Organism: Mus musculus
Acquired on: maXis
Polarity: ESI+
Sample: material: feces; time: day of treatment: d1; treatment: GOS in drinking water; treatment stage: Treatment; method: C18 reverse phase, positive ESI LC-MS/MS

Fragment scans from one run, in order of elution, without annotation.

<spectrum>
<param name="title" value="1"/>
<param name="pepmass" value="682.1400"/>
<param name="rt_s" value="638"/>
<masses>682.140 678.958 409.270 489.336 402.262 447.302 389.257 679.138 679.469 665.453 431.283 438.298 663.106 117.091 137.108 460.804 679.198 255.161 496.842 495.340 433.288 564.404 422.282 313.203 518.350 438.805 607.409 678.707</masses>
<heights>100 2 2 2 2 2 2 2 2 2 2 1 1 1 1 1 1 1 1 1 1 1 1 1 1 1 1 1</heights>
</spectrum>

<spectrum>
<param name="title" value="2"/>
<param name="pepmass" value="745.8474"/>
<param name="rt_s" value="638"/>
<masses>745.849 697.148 697.475 696.808 697.821 698.490 482.318 446.292 389.257 381.256 359.723 375.237 133.091 704.219 467.828 409.284 197.120 453.295 87.046 482.823 698.148 417.276 742.203 410.757 117.093 526.347 596.401 692.137</masses>
<heights>100 11 9 7 3 3 2 2 2 2 2 2 2 2 2 2 2 2 2 2 2 1 1 1 1 1 1 1</heights>
</spectrum>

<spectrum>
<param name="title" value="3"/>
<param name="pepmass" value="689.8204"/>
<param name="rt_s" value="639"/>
<masses>511.340 453.298 648.122 424.277 157.123 438.294 395.254 389.256 409.270 361.224 453.800 424.781 433.282 482.324 438.790 366.236 175.138 505.342 648.446 668.131 351.225 313.198 667.472 230.152 467.810 540.362 688.226 466.301</masses>
<heights>100 97 85 74 70 70 66 62 61 57 56 54 53 49 49 47 45 44 43 42 41 40 40 39 39 39 38 38</heights>
</spectrum>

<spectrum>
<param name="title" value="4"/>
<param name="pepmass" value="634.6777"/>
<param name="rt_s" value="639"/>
<masses>634.677 410.271 374.747 585.898 386.229 491.307 87.047 249.170 477.300 445.274 204.158 273.189 441.962 631.157 307.174 484.034 367.234 108.088 316.192 403.271 425.756 541.881 435.044 446.794</masses>
<heights>100 27 23 17 16 16 16 16 16 15 15 15 15 14 14 14 14 13 13 13 13 13 13 13</heights>
</spectrum>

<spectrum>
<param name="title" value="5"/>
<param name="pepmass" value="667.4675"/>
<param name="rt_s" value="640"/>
<masses>667.465 648.122 648.449 158.968 467.816 525.357 115.074 389.261 505.347 648.785 663.791 409.777 665.952 175.138 467.316 117.093 466.301 331.215 409.277 233.179 371.254 437.290 380.252 607.427 438.778 408.268 485.320 407.235</masses>
<heights>100 13 12 5 5 5 4 4 4 4 4 4 4 3 3 3 3 3 3 3 3 3 3 3 3 3 3 3</heights>
</spectrum>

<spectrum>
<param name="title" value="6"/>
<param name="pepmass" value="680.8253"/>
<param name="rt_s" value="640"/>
<masses>431.290 375.241 460.316 491.331 467.314 380.253 677.798 563.386 389.260 117.094 621.428 431.785 373.245 186.130 409.275 489.836 433.284 678.971 402.264 402.765 678.460 489.328 438.295 505.343 547.371</masses>
<heights>100 91 91 90 88 85 80 78 77 76 74 61 60 59 57 57 57 57 56 55 54 54 51 51 50</heights>
</spectrum>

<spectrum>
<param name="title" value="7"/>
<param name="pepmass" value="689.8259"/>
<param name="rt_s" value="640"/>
<masses>667.799 648.451 668.461 409.776 424.290 482.319 453.303 668.139 380.247 687.473 409.272 477.315 667.473 395.265 688.233 402.266 648.118 511.854 475.310 687.802 389.260 496.343 496.840 541.364 688.132 366.235 117.094 460.309</masses>
<heights>100 96 67 64 62 60 58 55 52 51 51 50 48 47 47 46 46 46 45 44 44 44 42 41 41 40 40 40</heights>
</spectrum>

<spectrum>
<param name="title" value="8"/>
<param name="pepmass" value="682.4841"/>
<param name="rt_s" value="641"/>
<masses>682.484 607.425 389.266 447.304 467.324 679.476 175.140 505.353 375.247 460.816 117.093 563.395 402.269 489.335 438.298 433.288 431.296 371.253 496.345 186.128 380.254 491.337 373.247 402.774 665.462</masses>
<heights>100 1 1 1 1 1 1 1 1 1 1 1 1 1 1 1 1 1 1 1 1 1 1 1 1</heights>
</spectrum>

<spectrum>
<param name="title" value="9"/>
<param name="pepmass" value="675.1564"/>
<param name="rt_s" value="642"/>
<masses>460.315 431.793 175.139 157.129 518.865 431.293 402.273 438.802 117.093 467.322 489.340 389.262 433.289 549.375 375.246 317.205 467.824 447.307 525.358 400.273 489.849 233.180 380.258 491.335 380.758 313.209 331.216 344.224</masses>
<heights>100 69 63 61 56 56 56 55 54 50 50 46 46 41 39 38 38 38 35 35 34 34 34 33 33 32 31 30</heights>
</spectrum>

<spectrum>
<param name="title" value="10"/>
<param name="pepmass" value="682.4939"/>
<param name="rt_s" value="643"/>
<masses>682.493 489.343 665.471 460.316 431.299 373.253 505.356 518.367 607.430 447.315 563.402 389.268 467.327 409.780 460.826 375.251 431.797 491.338 679.493 402.278 438.809 467.836 489.847 621.444 117.095 380.262 99.086</masses>
<heights>100 1 1 1 1 1 1 1 1 1 1 1 1 1 1 1 1 1 1 1 1 1 1 1 1 1 1</heights>
</spectrum>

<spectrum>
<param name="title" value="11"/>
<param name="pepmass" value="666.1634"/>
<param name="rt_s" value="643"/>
<masses>447.315 409.286 505.360 438.308 380.263 389.264 621.443 525.378 563.402 175.141 313.211 409.788 525.877 438.808 663.452 117.095 496.354 342.738 662.796 622.451 331.225 467.833 400.774 410.284 157.129 342.235 380.766</masses>
<heights>100 67 64 64 57 49 49 47 47 44 43 42 40 40 36 35 34 34 32 32 32 32 30 29 27 27 26</heights>
</spectrum>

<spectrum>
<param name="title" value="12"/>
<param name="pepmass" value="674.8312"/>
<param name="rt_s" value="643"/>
<masses>402.278 438.306 671.466 409.293 460.322 389.270 489.334 672.812 380.265 117.095 576.402 373.254 431.301 518.368 491.335 607.438 402.777 673.145 375.250 554.396 467.333 518.870 409.790 431.798 489.840 634.440 233.186 331.220</masses>
<heights>100 58 57 53 52 51 46 44 43 42 40 39 38 37 36 36 36 36 36 36 35 34 33 31 30 30 29 29</heights>
</spectrum>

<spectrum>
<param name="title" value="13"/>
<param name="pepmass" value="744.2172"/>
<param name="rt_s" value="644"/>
<masses>439.295 740.521 409.283 497.836 117.094 381.254 667.814 468.315 740.857 467.332 696.841 526.364 697.509 410.271 563.403 233.192 391.243 177.122 741.528 469.312 497.343 584.401 554.385 741.188 99.084 157.111 439.801 460.314</masses>
<heights>100 75 58 48 46 45 45 42 41 40 40 39 39 37 34 33 33 32 31 30 30 30 29 29 28 27 27 26</heights>
</spectrum>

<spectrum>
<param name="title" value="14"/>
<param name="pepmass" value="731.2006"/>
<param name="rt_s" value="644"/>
<masses>731.200 682.499 540.380 446.309 682.166 682.834 533.879 447.310 695.479 505.357 388.261 504.355 417.287 562.394 366.248 409.284 395.271 679.485 533.372 621.446 453.313 475.337 563.415 446.812 175.150 683.162</masses>
<heights>100 4 2 2 2 1 1 1 1 1 1 1 1 1 1 1 1 1 1 1 1 1 1 1 1 1</heights>
</spectrum>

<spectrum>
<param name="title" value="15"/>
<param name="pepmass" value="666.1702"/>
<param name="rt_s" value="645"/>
<masses>438.310 389.272 447.317 505.360 467.335 380.266 621.451 117.096 409.289 496.352 563.408 175.142 186.132 313.214 622.454 331.227 438.810 663.485 496.857 409.790 554.399 371.264 467.836</masses>
<heights>100 90 89 85 64 61 60 53 52 48 42 40 37 36 35 35 34 34 31 30 28 27 26</heights>
</spectrum>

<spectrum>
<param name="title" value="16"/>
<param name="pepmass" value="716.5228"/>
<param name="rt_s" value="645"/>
<masses>716.524 668.159 667.824 667.491 668.494 117.096 682.226 453.315 389.268 713.779 696.838 379.258 424.292 511.361 115.081 157.114 691.833 313.213 671.988 137.110 715.010 682.508 697.477 714.876 697.173 467.337 714.013 651.473</masses>
<heights>100 12 6 6 3 3 3 3 3 3 3 3 3 2 2 2 2 2 2 2 2 2 2 2 2 2 2 2</heights>
</spectrum>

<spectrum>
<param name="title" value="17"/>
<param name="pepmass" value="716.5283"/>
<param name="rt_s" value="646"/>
<masses>716.529 667.827 668.161 667.497 419.285 668.499 621.460 438.308 447.320 389.276 186.134 467.335 380.271 409.291 497.370 175.142 395.273 366.251 477.336 424.296 489.350 681.987 668.820</masses>
<heights>100 5 5 4 3 3 2 2 2 2 2 2 2 1 1 1 1 1 1 1 1 1 1</heights>
</spectrum>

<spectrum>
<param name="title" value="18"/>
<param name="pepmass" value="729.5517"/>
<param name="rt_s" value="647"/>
<masses>682.507 682.171 682.837 446.311 726.531 417.287 504.355 380.268 438.321 475.836 637.459 621.455 380.767 438.815 679.502 725.860 409.293 117.097 447.316 463.319 683.162 562.403 402.283 533.388 433.294 446.804 388.267 467.329</masses>
<heights>100 72 72 62 57 57 53 43 41 40 39 38 38 38 36 36 35 34 33 32 32 32 31 30 30 27 26 26</heights>
</spectrum>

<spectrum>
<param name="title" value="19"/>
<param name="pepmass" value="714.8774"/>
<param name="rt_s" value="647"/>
<masses>667.828 667.495 668.166 668.497 438.317 395.276 424.297 117.097 482.344 453.322 447.325 424.795 621.456 668.839 511.369 711.856 467.340 453.824 711.521 496.858 709.514 351.749 505.370</masses>
<heights>100 92 84 37 32 22 22 20 19 19 18 17 16 16 15 14 13 13 13 13 13 12 12</heights>
</spectrum>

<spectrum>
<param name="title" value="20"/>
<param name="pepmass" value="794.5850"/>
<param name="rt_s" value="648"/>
<masses>794.584 730.871 746.228 716.858 746.867 548.385 365.244 746.538 667.831 239.160 745.895 375.266 716.190 723.519 730.040 306.207 727.400 540.883 424.301 741.282 774.529 419.285 476.339 705.070 775.243 186.138 535.382 720.307</masses>
<heights>100 9 6 6 5 5 5 5 5 4 4 4 4 4 4 4 4 3 3 3 3 3 3 3 3 3 3 3</heights>
</spectrum>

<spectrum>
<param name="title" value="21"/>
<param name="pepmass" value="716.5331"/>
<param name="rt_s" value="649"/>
<masses>716.533 668.162 667.830 419.287 447.322 621.457 667.498 438.312 453.318 511.367 668.490 482.342 709.510 389.274 424.295 467.331 496.357 518.383 380.265 505.364 525.384 409.296 549.398 431.309 714.034 357.247</masses>
<heights>100 4 2 2 2 2 2 2 2 1 1 1 1 1 1 1 1 1 1 1 1 1 1 1 1 1</heights>
</spectrum>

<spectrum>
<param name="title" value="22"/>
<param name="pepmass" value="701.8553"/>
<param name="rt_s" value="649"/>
<masses>701.856 682.173 670.982 233.191 431.302 429.303 576.408 402.297 380.278 682.844 563.420 117.099 226.964 489.354 157.134 679.497 682.495 660.481 389.284 489.840 698.525 422.310 621.452 505.363 622.460 525.398 696.904 514.677</masses>
<heights>100 6 3 3 3 3 3 3 3 3 3 3 3 3 2 2 2 2 2 2 2 2 2 2 2 2 2 2</heights>
</spectrum>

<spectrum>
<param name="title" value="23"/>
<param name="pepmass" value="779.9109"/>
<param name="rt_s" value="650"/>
<masses>779.907 731.206 667.490 667.833 730.869 731.549 731.876 716.212 374.256 431.295 438.316 547.390 461.319 732.216 668.166 439.303 668.837 777.926 540.393 760.541 345.236 540.881 403.776 549.392 716.868 425.146 482.846 577.916</masses>
<heights>100 12 6 6 6 6 4 4 4 4 3 3 3 3 3 3 3 3 3 3 3 3 3 3 3 3 3 3</heights>
</spectrum>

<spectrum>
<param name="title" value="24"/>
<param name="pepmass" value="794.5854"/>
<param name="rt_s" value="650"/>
<masses>794.587 746.202 745.880 750.550 525.873 731.214 701.870 338.232 547.378 667.821 387.263 313.214 541.869 737.540 410.296 745.553 701.531 399.336 99.086 749.408 679.499 244.180 512.353 702.834 396.262 716.860 731.533 765.548</masses>
<heights>100 6 6 5 5 4 4 4 4 4 4 4 4 4 4 4 4 3 3 3 3 3 3 3 3 3 3 3</heights>
</spectrum>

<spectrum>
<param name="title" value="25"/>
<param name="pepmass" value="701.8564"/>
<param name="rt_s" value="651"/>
<masses>701.857 389.274 380.266 409.294 489.354 679.493 682.843 431.811 117.098 682.514 108.091 331.223 518.368 438.817 157.111 467.845 649.465 402.286 371.262 409.787 541.395 491.346 460.336 487.357 496.366 447.312 467.345 115.082</masses>
<heights>100 2 2 2 2 2 2 2 2 2 2 2 2 2 2 2 1 1 1 1 1 1 1 1 1 1 1 1</heights>
</spectrum>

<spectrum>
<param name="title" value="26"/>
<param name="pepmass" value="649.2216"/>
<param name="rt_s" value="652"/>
<masses>649.217 647.474 371.260 419.285 593.410 446.325 505.373 461.310 555.905 465.331 337.221 353.251 372.767 380.774 330.266 447.309 533.381 645.445 467.331 217.136 569.405 634.196 636.471</masses>
<heights>100 22 14 14 13 13 12 11 11 11 10 10 10 10 10 10 10 10 10 10 10 10 10</heights>
</spectrum>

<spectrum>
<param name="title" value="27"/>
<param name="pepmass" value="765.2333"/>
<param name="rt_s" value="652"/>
<masses>765.232 716.528 716.869 716.196 717.210 613.433 361.239 433.300 389.273 701.523 439.299 410.284 460.329 584.423 117.099 424.793 621.461 730.014 761.574 503.358 482.337 230.163 496.361 763.566 563.415 745.538 233.187 725.172</masses>
<heights>100 9 9 6 4 3 3 2 2 2 2 2 2 2 2 2 2 2 2 2 2 2 2 2 2 2 2 2</heights>
</spectrum>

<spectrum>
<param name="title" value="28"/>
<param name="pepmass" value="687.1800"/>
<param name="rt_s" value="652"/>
<masses>687.178 667.498 667.828 668.164 679.498 668.515 685.498 438.313 496.359 447.330 389.279 467.338 467.836 437.300 233.191 438.822 621.456 409.298 273.201 497.868 439.301 351.288 380.270 561.399 679.565</masses>
<heights>100 25 11 7 5 5 5 4 4 4 4 4 3 3 3 3 3 3 3 3 3 3 3 3 2</heights>
</spectrum>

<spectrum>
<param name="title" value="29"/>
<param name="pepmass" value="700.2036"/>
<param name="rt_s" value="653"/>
<masses>409.294 402.286 460.328 438.316 467.344 431.311 697.004 380.272 389.273 697.260 351.249 697.185 431.805 433.313 554.403 447.321 489.347 697.524 696.843 496.370 373.767 491.356 680.499 679.507 696.760 375.258 489.851 696.491</masses>
<heights>100 86 81 77 77 75 74 73 72 69 67 67 62 62 61 60 60 59 58 54 54 53 52 52 52 47 47 46</heights>
</spectrum>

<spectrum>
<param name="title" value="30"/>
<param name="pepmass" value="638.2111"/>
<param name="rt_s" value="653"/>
<masses>638.211 345.231 599.946 374.246 424.302 589.421 468.331 497.344 90.986 511.368 613.791 560.418 609.101 367.756 504.345 584.417 144.091 338.219 511.880 352.224 495.351 513.352 533.922 159.011 165.031 541.904 387.934 569.324</masses>
<heights>100 15 14 14 13 12 11 11 10 10 10 10 9 9 9 9 9 9 9 9 9 9 9 9 9 9 8 8</heights>
</spectrum>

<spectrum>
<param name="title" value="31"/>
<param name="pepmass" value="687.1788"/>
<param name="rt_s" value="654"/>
<masses>687.178 667.496 685.495 380.265 667.827 409.794 621.452 389.273 448.317 467.332 233.187 554.399 315.216 342.238 496.353 429.307 313.215 668.166 563.407 671.225 505.360 447.319 679.500 117.097 467.842 410.287</masses>
<heights>100 7 4 4 3 3 2 2 2 2 2 2 2 2 2 2 2 2 2 2 2 2 2 2 2 2</heights>
</spectrum>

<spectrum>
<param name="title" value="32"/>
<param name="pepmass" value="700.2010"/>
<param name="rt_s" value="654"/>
<masses>696.751 467.339 696.505 697.508 438.315 696.998 433.306 409.291 489.352 431.309 409.792 460.329 549.388 505.365 547.392 389.276 175.145 607.437 605.452 697.258 696.853 371.265 342.239 496.356 496.862 402.787 402.285</masses>
<heights>100 71 64 60 58 51 51 48 46 46 46 44 42 41 40 40 38 38 37 36 35 34 33 33 33 33 33</heights>
</spectrum>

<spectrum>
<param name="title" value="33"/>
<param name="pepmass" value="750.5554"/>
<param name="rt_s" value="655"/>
<masses>750.558 702.189 701.857 701.528 388.262 438.317 409.294 702.528 686.859 191.144 446.311 233.189 726.190 424.813 447.325 649.477 117.097 431.298 702.865 731.189 491.351 637.444 504.370 533.391 562.895 703.187 223.830 249.188</masses>
<heights>100 16 13 7 5 4 4 4 3 3 3 3 3 2 2 2 2 2 2 2 2 2 2 2 2 2 2 2</heights>
</spectrum>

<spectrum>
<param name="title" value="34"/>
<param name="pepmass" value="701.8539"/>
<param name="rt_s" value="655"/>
<masses>701.854 460.329 433.301 375.259 402.283 117.098 447.319 380.773 491.351 438.312 380.270 409.791 460.835 409.291 351.251 373.257 496.362 389.275 431.308 489.853 550.393 547.887 177.125 525.383 682.483 431.803 505.368</masses>
<heights>100 2 1 1 1 1 1 1 1 1 1 1 1 1 1 1 1 1 1 1 1 1 1 1 1 1 1</heights>
</spectrum>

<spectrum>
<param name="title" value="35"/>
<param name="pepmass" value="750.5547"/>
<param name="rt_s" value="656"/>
<masses>750.556 702.186 701.855 701.519 233.188 438.316 679.504 475.335 453.321 433.307 533.384 117.096 381.269 476.339 424.803 604.432 702.512 191.142 416.286 707.505 402.271 730.869 696.507 475.832 388.765 591.434 489.356 101.063</masses>
<heights>100 10 9 6 4 3 3 3 3 3 3 2 2 2 2 2 2 2 2 2 2 2 2 2 2 2 2 2</heights>
</spectrum>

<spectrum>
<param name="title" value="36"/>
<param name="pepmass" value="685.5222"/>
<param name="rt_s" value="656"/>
<masses>467.333 447.320 505.369 409.292 389.278 563.410 117.098 682.833 496.860 621.450 496.362 682.500 438.812 380.271 448.330 186.137 438.313 506.370 409.786 331.235 679.502 371.271 554.404 313.219 175.143</masses>
<heights>100 72 70 57 43 40 39 38 37 37 36 36 36 32 32 32 31 30 29 28 28 27 26 26 26</heights>
</spectrum>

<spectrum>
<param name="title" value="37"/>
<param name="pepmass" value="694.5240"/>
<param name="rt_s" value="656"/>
<masses>467.841 491.348 409.288 460.336 438.313 409.793 518.370 402.281 431.301 547.395 692.499 496.364 373.261 401.279 389.276 460.825 380.270 433.303 447.319 489.347 313.217 505.360 668.170 373.762 431.806 466.337 186.136 496.859</masses>
<heights>100 89 82 81 78 77 76 72 70 66 64 62 57 56 54 51 50 50 49 49 47 47 47 45 42 41 40 40</heights>
</spectrum>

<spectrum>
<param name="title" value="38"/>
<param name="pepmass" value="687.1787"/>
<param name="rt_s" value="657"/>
<masses>687.179 685.490 409.290 447.320 389.277 438.317 621.454 505.365 679.502 496.358 467.335 117.098 496.860 563.415 525.380 438.818 244.184 380.270 186.135 448.326 467.838 331.230 622.466 503.346 175.142 506.367</masses>
<heights>100 4 3 3 2 2 2 2 2 2 2 2 1 1 1 1 1 1 1 1 1 1 1 1 1 1</heights>
</spectrum>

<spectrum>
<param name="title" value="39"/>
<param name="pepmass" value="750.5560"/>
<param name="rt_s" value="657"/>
<masses>750.556 702.185 701.854 701.520 409.292 686.838 702.859 703.189 453.320 511.365 702.517 447.320 463.314 330.221 446.816 395.282 706.518 117.097 467.836 476.336 89.065 175.145 433.315 709.013 133.095</masses>
<heights>100 8 7 5 4 3 2 2 2 2 2 2 2 2 2 2 2 2 2 2 1 1 1 1 1</heights>
</spectrum>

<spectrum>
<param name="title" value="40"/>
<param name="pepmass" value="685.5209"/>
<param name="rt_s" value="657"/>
<masses>496.359 438.315 621.456 505.365 679.499 380.269 389.276 467.339 563.411 525.382 186.136 157.112 682.838 409.288 682.504 447.317 525.890 175.145 467.837 117.097 496.858 197.126 504.351 371.276</masses>
<heights>100 79 59 57 55 54 48 48 47 47 45 43 42 40 40 39 38 35 34 31 30 30 30 29</heights>
</spectrum>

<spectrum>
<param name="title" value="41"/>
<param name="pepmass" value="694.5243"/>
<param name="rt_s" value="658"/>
<masses>438.316 433.303 692.507 461.335 117.098 431.303 547.395 467.338 438.819 518.374 489.347 373.258 496.351 351.245 409.293 380.268 376.253 402.791 518.871 633.467 491.344 371.261 447.323 313.216 680.500 417.279 99.087 448.318</masses>
<heights>100 90 81 78 74 73 73 71 67 67 67 64 61 60 56 55 55 52 52 51 51 49 47 47 47 46 46 46</heights>
</spectrum>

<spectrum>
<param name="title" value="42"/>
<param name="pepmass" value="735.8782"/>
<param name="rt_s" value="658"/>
<masses>735.879 687.510 687.178 686.839 687.845 477.324 688.177 482.340 447.313 687.247 380.267 733.761 424.294 696.496 438.322 697.011 511.362 716.186 525.389 409.295 599.433 157.138 701.832 686.251 718.784 621.456 716.526 692.991</masses>
<heights>100 21 17 11 9 5 5 5 4 4 3 3 3 3 3 3 3 3 3 3 3 3 3 3 2 2 2 2</heights>
</spectrum>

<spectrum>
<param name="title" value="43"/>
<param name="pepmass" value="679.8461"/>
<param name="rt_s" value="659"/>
<masses>447.323 409.291 467.339 389.276 380.269 438.313 525.376 467.838 496.860 351.243 496.363 186.135 380.770 505.363 175.143 409.789 438.814 662.002 526.383 439.317 233.194 677.254 563.414 117.097 331.228 115.081 400.283 322.216</masses>
<heights>100 97 78 77 74 71 63 54 51 51 50 48 47 47 45 43 42 42 35 33 32 31 30 29 29 28 28 28</heights>
</spectrum>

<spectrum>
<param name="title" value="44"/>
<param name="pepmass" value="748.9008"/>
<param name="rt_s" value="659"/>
<masses>701.514 701.855 702.183 475.338 331.230 533.393 679.501 702.526 475.833 409.292 504.364 745.549 359.244 388.264 463.314 419.290 745.882 438.316 591.933 505.372 620.951 389.280 511.359 342.241 583.434 621.456 547.388 495.341</masses>
<heights>100 95 94 46 35 33 33 32 31 30 29 29 28 27 25 25 24 24 23 22 22 21 21 21 20 20 20 20</heights>
</spectrum>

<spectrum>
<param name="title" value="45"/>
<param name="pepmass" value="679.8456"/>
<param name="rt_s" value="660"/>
<masses>467.334 409.292 447.321 438.311 117.096 496.355 380.269 389.272 186.132 525.381 505.367 351.242 409.795 438.813 496.860 467.834 563.412 583.425 380.767 371.263 429.306 215.157 661.481 621.458 503.345 391.280 468.333 525.878</masses>
<heights>100 82 75 71 60 59 55 53 51 41 41 40 38 35 33 31 30 30 29 26 25 24 23 23 23 23 23 23</heights>
</spectrum>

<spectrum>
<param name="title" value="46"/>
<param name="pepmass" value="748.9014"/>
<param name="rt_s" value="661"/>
<masses>701.519 701.857 505.364 533.381 702.181 402.282 475.331 496.359 579.399 115.079 745.208 446.310 388.258 313.215 447.316 695.509 679.493 540.379 745.544 738.539 157.133 389.272 745.879 467.338 186.131 460.317 157.115 359.242</masses>
<heights>100 86 77 65 58 49 49 48 44 42 41 41 40 37 36 36 35 33 33 32 31 31 30 30 29 29 29 29</heights>
</spectrum>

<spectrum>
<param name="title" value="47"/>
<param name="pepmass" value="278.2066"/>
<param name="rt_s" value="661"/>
<masses>191.096 117.077 218.120 204.102 105.076 178.089 205.115 233.146 203.100 192.103 193.114 180.100 219.125 115.059 129.078 205.165 149.106 234.152 128.068 167.097 103.067 190.091 121.072 155.041 91.058 123.051 127.064 118.081</masses>
<heights>100 37 37 31 31 30 30 30 27 24 23 19 19 19 17 16 14 14 12 12 12 11 11 11 11 11 11 11</heights>
</spectrum>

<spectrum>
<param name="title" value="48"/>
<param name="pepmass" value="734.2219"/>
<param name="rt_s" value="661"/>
<masses>686.839 687.175 687.510 687.844 447.317 730.520 424.794 467.332 99.084 424.287 337.732 409.290 535.375 438.311 688.185 540.380 395.773 730.870 101.101 564.408 709.509 419.287 517.374 115.086 731.220 431.307 525.377 425.792</masses>
<heights>100 99 76 28 15 14 13 13 13 12 12 12 11 10 10 10 10 10 10 10 9 9 9 9 9 9 9 9</heights>
</spectrum>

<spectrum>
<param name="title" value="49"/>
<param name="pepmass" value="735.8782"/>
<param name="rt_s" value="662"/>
<masses>735.879 687.508 686.842 687.174 687.846 733.530 733.275 389.277 511.363 424.797 688.175 366.750 419.282 540.903 554.402 351.241 395.776 175.142 569.410 540.391 482.336 117.100 733.026 186.136 454.315 525.380 569.913 453.320</masses>
<heights>100 8 6 5 3 3 2 2 2 2 2 2 2 2 2 2 2 2 2 1 1 1 1 1 1 1 1 1</heights>
</spectrum>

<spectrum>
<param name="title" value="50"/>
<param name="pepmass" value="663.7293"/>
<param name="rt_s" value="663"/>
<masses>663.727 410.274 504.354 496.858 396.764 158.974 652.252 460.346 467.847 446.852 475.336 634.799 467.995 488.875 411.930 330.727 606.921 117.095 396.289 582.455 493.338</masses>
<heights>100 15 14 13 12 11 11 10 10 10 10 9 9 9 9 8 8 8 8 8 8</heights>
</spectrum>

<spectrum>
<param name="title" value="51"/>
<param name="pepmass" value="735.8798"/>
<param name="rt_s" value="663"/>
<masses>735.879 687.178 687.514 733.528 687.848 686.840 482.341 733.270 438.319 563.411 453.323 447.327 424.301 621.459 424.805 431.305 467.339 395.275 733.035 361.243 453.822 540.898 709.512 612.442 409.796 733.777 688.527 205.157</masses>
<heights>100 6 5 3 3 3 2 2 2 2 2 2 2 1 1 1 1 1 1 1 1 1 1 1 1 1 1 1</heights>
</spectrum>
